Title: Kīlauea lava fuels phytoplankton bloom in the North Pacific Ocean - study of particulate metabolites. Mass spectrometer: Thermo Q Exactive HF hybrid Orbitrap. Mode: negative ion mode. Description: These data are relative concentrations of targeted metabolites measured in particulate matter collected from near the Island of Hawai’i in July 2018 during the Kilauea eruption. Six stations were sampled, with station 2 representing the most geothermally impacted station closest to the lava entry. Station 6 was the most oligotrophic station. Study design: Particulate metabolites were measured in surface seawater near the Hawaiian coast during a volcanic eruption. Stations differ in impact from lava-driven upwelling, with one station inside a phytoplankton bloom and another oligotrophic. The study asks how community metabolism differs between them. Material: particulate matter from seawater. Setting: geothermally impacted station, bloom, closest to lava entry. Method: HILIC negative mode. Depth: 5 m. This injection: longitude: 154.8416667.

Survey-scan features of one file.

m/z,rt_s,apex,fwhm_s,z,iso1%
60.9740,581,1.1e5,23,-,-
214.0808,582,1.9e5,19,-,-
232.9013,582,1.6e5,17,-,-
186.8822,582,1.2e5,40,-,-
231.9044,582,8.4e4,17,-,-
184.8936,582,7.4e4,11,-,-
125.0346,582,5.9e4,7,-,-
96.9837,582,4.9e4,12,-,-
166.0364,583,2.8e5,12,-,-
223.8156,583,7.2e4,34,-,-
184.8582,584,6.4e4,28,-,-
229.0484,585,8.0e4,8,-,-
417.1805,585,7.3e4,29,-,-
176.8428,585,5.3e4,11,-,-
331.0478,585,5.0e4,14,-,-
61.0271,586,1.3e5,17,-,-
293.1765,586,1.0e5,16,-,-
212.9472,586,7.9e4,9,-,-
152.8712,586,5.5e4,11,-,-
230.9040,587,3.6e5,17,-,-
209.9339,587,3.5e5,26,-,-
244.0827,587,3.0e5,19,-,-
180.0661,587,1.6e5,17,-,-
179.8596,587,1.5e5,10,-,-
173.0814,587,1.4e5,9,-,-
61.0359,587,9.3e4,31,-,-
239.1402,587,4.7e4,14,-,-
211.9310,588,1.2e5,24,-,-
227.8097,588,1.1e5,30,-,-
181.8567,588,7.9e4,40,-,-
212.9282,588,7.9e4,34,-,-
238.8019,588,7.3e4,14,-,-
87.0076,588,6.6e4,5,-,-
328.1691,588,5.4e4,17,-,-
102.0549,588,4.5e4,14,-,-
178.8585,588,3.0e5,50,-,-
236.7994,588,2.1e5,20,-,-
168.8316,588,2.1e5,6,-,-
138.8592,588,2.0e5,25,-,-
182.8611,588,1.9e5,54,-,-
179.8559,588,6.6e4,47,-,-
130.9562,588,5.9e4,12,-,-
117.0183,588,4.6e4,29,-,-
149.0448,588,4.0e4,6,-,-
174.8604,589,2.7e5,51,-,-
126.9025,589,2.5e5,13,-,-
234.8027,589,1.6e5,20,-,-
182.8561,589,1.6e5,54,-,-
204.8485,589,1.2e5,22,-,-
190.8766,589,8.6e4,40,-,-
108.9364,590,2.3e5,50,-,-
61.0169,590,1.7e5,20,-,-
60.9671,590,1.2e5,16,-,-
188.9030,590,6.8e4,14,-,-
324.8380,591,6.4e4,17,-,-
228.8058,592,2.0e5,28,-,-
206.8456,592,1.5e5,30,-,-
289.9091,592,1.0e5,30,-,-
287.9119,593,2.5e5,39,-,-
208.8429,593,1.3e5,19,-,-
344.8364,593,7.2e4,9,-,-
214.8587,593,5.8e4,30,-,-
188.8476,593,5.2e4,13,-,-
222.8149,594,2.6e5,22,-,-
176.8584,594,2.0e5,65,-,-
60.8695,594,2.0e5,16,-,-
270.8988,594,1.3e5,17,-,-
225.8128,594,1.3e5,23,-,-
342.8391,594,1.3e5,9,-,-
276.9321,594,1.1e5,31,-,-
234.9291,594,5.1e4,46,-,-
188.0924,594,5.0e4,10,-,-
284.7684,594,4.4e4,12,-,-
312.9088,595,3.8e5,29,1,23
258.9213,595,3.3e5,31,-,-
60.9831,595,3.1e5,9,-,-
330.9194,595,2.9e5,30,1,31
268.9019,595,2.0e5,49,-,-
311.9125,595,1.1e5,22,-,-
290.8713,595,8.6e4,24,-,-
259.9211,595,6.9e4,11,-,-
238.7926,595,6.7e4,19,-,-
340.8419,595,6.5e4,7,-,-
272.8960,595,5.2e4,7,-,-
335.9027,595,5.0e4,9,-,-
626.1312,595,4.3e4,8,-,-
308.8602,596,2.7e5,14,1,35
179.8598,596,1.8e5,27,-,-
110.9335,596,9.6e4,32,-,-
230.9146,596,7.1e4,16,-,-
240.8709,596,5.6e4,21,-,-
99.9246,596,4.6e4,8,-,-
233.9243,597,2.8e5,48,-,-
306.8631,597,1.8e5,14,1,28
312.8547,597,8.1e4,11,-,-
217.1079,597,7.4e4,6,-,-
174.9542,597,4.5e4,6,-,-
154.9466,598,3.3e5,56,-,-
234.9218,598,2.1e5,48,-,-
314.9060,598,1.7e5,28,-,-
157.0360,598,1.2e5,10,-,-
240.7898,598,9.8e4,29,-,-
180.8552,598,8.9e4,49,-,-
442.8674,598,8.7e4,39,-,-
294.8888,598,6.4e4,33,-,-
310.9026,599,3.4e5,44,1,27
171.0657,599,2.6e5,8,-,-
127.0755,599,1.3e5,8,-,-
290.9063,599,9.2e4,22,-,-
257.9252,599,7.8e4,24,-,-
329.9233,599,7.8e4,11,-,-
366.8867,600,2.2e5,36,-,-
216.9341,600,1.9e5,13,-,-
228.9174,600,1.2e5,14,-,-
120.9538,600,9.5e4,56,-,-
60.9571,600,7.6e4,9,-,-
173.9569,600,6.8e4,21,-,-
61.0039,600,6.5e4,22,-,-
188.8793,600,1.4e5,47,-,-
336.8992,600,1.3e5,31,-,-
365.8894,600,9.3e4,41,-,-
605.5424,600,6.6e4,44,-,-
234.8724,600,4.6e4,5,-,-
372.8666,600,4.3e4,6,-,-
288.9181,601,4.7e4,10,-,-
145.0610,602,8.4e4,12,-,-
254.8365,602,4.6e4,13,-,-
341.9775,602,4.2e4,9,-,-
170.9963,603,2.1e5,48,-,-
94.9559,603,1.9e5,42,-,-
135.9203,603,1.0e5,7,-,-
238.1277,603,4.6e4,5,-,-
189.8802,603,4.0e4,20,-,-
237.8716,603,3.9e4,5,-,-
127.0504,604,1.1e5,15,-,-
168.9159,604,1.1e5,32,-,-
242.7868,604,8.3e4,20,-,-
138.8745,604,6.1e4,15,-,-
84.0079,604,5.7e4,31,-,-
61.0097,604,5.0e4,8,-,-
244.7837,604,5.0e4,11,-,-
60.9741,604,4.5e4,18,-,-
250.9220,605,1.3e5,11,-,-
248.9250,605,1.2e5,12,-,-
605.5180,605,5.4e4,31,-,-
194.8035,605,4.6e4,7,-,-
292.8919,606,3.4e5,49,-,-
88.0393,606,6.3e4,10,-,-
130.5034,606,6.0e4,21,-,-
187.0971,607,3.1e5,9,-,-
60.9830,607,2.1e5,14,-,-
190.8164,607,5.0e4,20,-,-
187.8830,607,4.9e4,8,-,-
101.0233,607,4.8e4,15,-,-
60.8696,608,1.3e5,14,-,-
444.8643,608,5.5e4,23,-,-
245.0435,608,5.3e4,21,-,-
109.0397,608,4.8e4,14,-,-
188.8187,608,3.8e4,9,-,-
150.0553,609,1.3e5,9,-,-
61.0169,609,1.1e5,11,-,-
256.2365,609,5.3e4,25,-,-
72.9919,609,5.1e4,32,-,-
284.2682,609,4.7e4,4,-,-
626.1313,609,4.5e4,26,-,-
228.0700,609,4.2e4,26,-,-
338.0060,610,1.9e5,8,-,-
340.0029,610,1.3e5,9,-,-
371.8691,610,6.4e4,41,-,-
626.1568,610,5.3e4,43,-,-
107.0352,611,1.3e5,12,-,-
214.0808,611,7.9e4,17,-,-
93.9596,611,6.8e4,36,-,-
130.5035,611,6.8e4,9,-,-
347.8787,611,5.3e4,10,-,-
134.0351,611,4.9e4,6,-,-
341.9999,611,3.6e4,5,-,-
159.0768,612,3.5e5,9,-,-
128.5153,612,6.2e4,13,-,-
79.9562,612,5.4e4,23,-,-
247.0609,613,8.4e4,59,-,-
206.8223,613,6.1e4,22,-,-
93.9220,613,4.1e4,8,-,-
430.8362,613,7.2e4,38,-,-
106.9798,613,6.6e4,7,-,-
168.0330,614,1.2e5,9,-,-
157.0506,614,7.7e4,10,-,-
252.9418,614,5.5e4,33,-,-
204.8251,615,1.1e5,39,-,-
357.9551,615,7.5e4,14,-,-
137.9174,616,4.9e4,47,-,-
110.8979,617,4.7e4,48,-,-
260.7873,617,4.0e4,18,-,-
111.9258,618,2.1e5,61,-,-
352.8588,618,4.6e4,30,-,-
413.9173,618,3.5e4,11,-,-
370.8693,619,2.4e5,46,-,-
181.0712,619,1.7e5,17,-,-
355.9582,619,7.8e4,12,-,-
424.8570,619,5.4e4,28,-,-
216.0988,619,4.0e4,10,-,-
92.0243,619,3.8e4,6,-,-
122.9511,619,3.2e4,7,-,-
128.9996,619,2.6e4,8,-,-
293.8916,620,8.0e4,42,-,-
60.9569,620,4.1e4,22,-,-
508.8139,621,4.0e4,9,-,-
97.9721,621,3.5e4,32,-,-
161.0451,621,3.4e4,9,-,-
172.8296,621,2.9e4,6,-,-
262.7843,622,5.4e4,40,-,-
197.0680,622,4.1e4,16,-,-
60.9475,622,3.9e4,7,-,-
158.0076,623,3.3e4,6,-,-
96.9210,624,1.5e5,64,-,-
130.9159,624,6.9e4,48,-,-
130.9562,624,3.5e4,10,-,-
250.0494,625,3.3e4,7,-,-
98.9729,625,3.3e4,5,-,-
259.1304,626,5.2e4,10,-,-
103.9978,626,5.1e4,47,-,-
94.9300,626,4.3e4,6,-,-
132.9134,626,3.5e4,7,-,-
138.9201,627,1.3e5,32,-,-
128.9183,627,6.0e4,28,-,-
211.9310,627,5.6e4,16,-,-
128.5152,627,5.2e4,11,-,-
264.7813,627,4.3e4,38,-,-
115.0391,627,2.6e4,7,-,-
187.0608,628,7.9e4,7,-,-
87.0076,628,7.3e4,74,-,-
197.9576,628,5.0e4,31,-,-
258.8372,628,4.3e4,7,-,-
174.9542,628,3.5e4,6,-,-
152.8714,628,3.2e4,7,-,-
99.0077,628,2.6e4,8,-,-
136.8798,629,3.4e5,44,-,-
99.9247,629,1.0e5,22,-,-
112.9982,629,4.9e4,34,-,-
113.9228,630,1.3e5,60,-,-
88.0393,630,7.3e4,6,-,-
183.9598,630,6.2e4,7,-,-
130.5036,630,5.7e4,19,-,-
105.0183,630,5.6e4,9,-,-
230.8029,630,4.0e4,14,-,-
311.9122,630,3.0e4,7,-,-
109.0397,630,2.7e4,6,-,-
184.0069,631,1.3e5,111,-,-
181.9626,631,7.4e4,6,-,-
128.5150,631,4.9e4,9,-,-
208.8430,631,3.5e4,21,-,-
140.0013,631,3.2e4,6,-,-
108.9009,632,6.1e4,61,-,-
68.9946,632,5.6e4,34,-,-
167.0570,632,4.0e4,8,-,-
106.0400,633,3.8e5,6,-,-
107.0353,636,1.1e5,18,-,-
61.0271,636,2.6e4,10,-,-
197.0680,636,2.5e4,8,-,-
101.0234,637,2.4e4,7,-,-
346.8803,638,2.4e5,4,-,-
174.8386,638,2.2e5,4,-,-
257.9393,638,1.5e5,6,-,-
176.8360,638,1.3e5,4,-,-
172.8411,638,1.2e5,7,-,-
184.8582,638,7.7e4,10,-,-
152.8713,638,5.2e4,7,-,-
228.0700,638,3.9e4,6,-,-
115.9198,638,3.5e4,7,-,-
130.7775,638,3.2e4,21,-,-
215.0326,639,2.5e5,30,-,-
130.5035,639,6.1e4,12,-,-
192.8126,639,2.7e4,7,-,-
112.9845,639,1.2e5,76,-,-
315.1203,639,6.9e4,10,-,-
160.0275,639,5.6e4,12,-,-
245.1143,639,3.6e4,14,-,-
407.0014,639,3.0e4,6,-,-
130.7791,639,2.8e4,6,-,-
106.0400,640,3.0e5,4,-,-
217.0297,640,8.9e4,19,-,-
152.9951,640,8.4e4,9,-,-
128.5153,640,5.9e4,8,-,-
109.0397,640,4.2e4,7,-,-
132.8571,640,3.2e4,12,-,-
158.9081,640,2.8e4,6,-,-
227.7353,641,5.5e4,23,-,-
203.0923,641,4.6e4,10,-,-
130.9991,641,3.6e4,15,-,-
311.9125,641,3.3e4,13,-,-
198.9540,643,2.0e5,57,-,-
327.1204,643,4.9e4,6,-,-
199.9536,643,3.1e4,16,-,-
61.0008,645,4.9e4,13,-,-
79.9562,646,3.2e4,12,-,-
94.9300,647,3.4e4,17,-,-
381.4879,647,2.8e4,9,-,-
302.9898,648,3.2e5,9,1,14
398.9096,648,1.2e5,9,1,37
342.9608,648,9.2e4,9,-,-
236.1140,648,9.0e4,9,-,-
286.1067,648,8.0e4,9,-,-
396.9126,649,1.0e5,9,1,34
595.4982,649,4.8e4,12,-,-
121.0285,649,3.5e4,5,-,-
267.1112,650,4.6e4,4,-,-
259.9210,650,3.8e4,22,-,-
465.9855,650,3.6e4,9,-,-
288.1036,650,3.4e4,6,-,-
129.0184,651,4.0e4,11,-,-
149.0447,652,1.2e5,8,-,-
834.6776,652,9.9e4,8,-,-
766.6712,652,6.4e4,8,-,-
587.9954,652,5.6e4,8,-,-
661.3305,653,5.7e4,8,-,-
840.6707,653,5.6e4,8,-,-
173.0814,653,5.2e4,12,-,-
203.0558,654,2.5e5,7,-,-
515.9931,654,1.1e5,10,-,-
783.6703,654,8.7e4,6,3,84
697.3305,654,8.6e4,12,-,-
314.7263,654,8.3e4,9,-,-
411.9840,654,8.1e4,8,-,-
382.4864,654,7.5e4,10,-,-
384.4836,654,7.2e4,8,-,-
697.9966,654,6.7e4,8,-,-
358.9807,654,5.9e4,10,-,-
160.0607,654,5.6e4,7,-,-
437.4871,654,5.0e4,10,-,-
242.1036,654,4.8e4,23,-,-
318.7201,654,3.6e4,15,-,-
838.0072,654,3.0e5,8,1,41
498.3255,654,1.9e5,8,-,-
163.0428,654,1.7e5,10,-,-
694.6684,654,1.7e5,9,1,55
462.9899,654,1.7e5,8,-,-
106.9217,654,1.7e5,7,-,-
517.3236,654,1.6e5,4,-,-
301.9829,654,1.5e5,9,-,-
693.3373,654,1.4e5,7,-,-
464.9867,654,1.2e5,9,-,-
108.9187,654,1.2e5,11,-,-
355.9850,654,1.1e5,10,-,-
250.9766,654,1.1e5,7,-,-
623.9969,654,1.1e5,8,-,-
463.9884,654,1.1e5,9,-,-
127.9424,654,9.7e4,8,-,-
246.9825,654,9.6e4,8,-,-
801.3422,654,9.3e4,9,-,-
135.0289,654,9.1e4,11,-,-
357.9818,654,8.7e4,7,-,-
310.9026,654,8.5e4,9,-,-
128.5153,654,8.2e4,11,-,-
605.6635,654,8.2e4,7,-,-
624.9959,654,8.1e4,9,-,-
787.0017,654,7.9e4,6,-,-
657.3357,654,7.8e4,6,-,-
331.4804,654,7.3e4,10,-,-
676.3352,654,6.1e4,8,-,-
407.9896,654,5.9e4,10,-,-
444.6564,654,5.8e4,8,-,-
639.6675,654,5.1e4,8,-,-
675.6693,654,4.6e4,8,-,-
678.3329,654,4.6e4,7,-,-
487.4948,654,4.4e4,8,-,-
176.9520,654,4.3e4,8,-,-
312.7292,654,4.2e4,11,-,-
836.3454,654,3.9e4,6,-,-
766.0056,654,3.7e4,8,-,-
74.9390,655,3.5e5,14,-,-
150.8598,655,3.1e5,25,-,-
125.9454,655,2.6e5,8,-,-
123.9483,655,2.6e5,8,-,-
695.3341,655,2.2e5,9,-,-
329.4834,655,2.2e5,9,-,-
836.0111,655,2.1e5,9,1,69
303.9801,655,1.8e5,7,-,-
836.6763,655,1.7e5,8,3,82
328.4848,655,1.7e5,9,-,-
694.0028,655,1.7e5,8,-,-
783.0072,655,1.4e5,6,1,51
354.9864,655,1.4e5,8,-,-
517.9904,655,1.3e5,9,-,-
500.3226,655,1.2e5,6,-,-
730.0032,655,1.2e5,5,1,54
91.9656,655,1.2e5,9,-,-
260.7611,655,1.2e5,8,-,-
497.6601,655,1.1e5,10,-,-
500.9882,655,1.1e5,6,-,-
460.9930,655,1.0e5,8,-,-
445.3221,655,9.7e4,6,-,-
199.9698,655,9.5e4,8,-,-
553.3260,655,9.1e4,8,-,-
496.9944,655,9.1e4,6,-,-
490.4904,655,8.5e4,8,-,-
803.3373,655,8.2e4,5,-,-
660.6654,655,8.2e4,7,-,-
658.0007,655,7.9e4,8,-,-
551.9953,655,7.9e4,9,-,-
731.3362,655,7.8e4,7,-,-
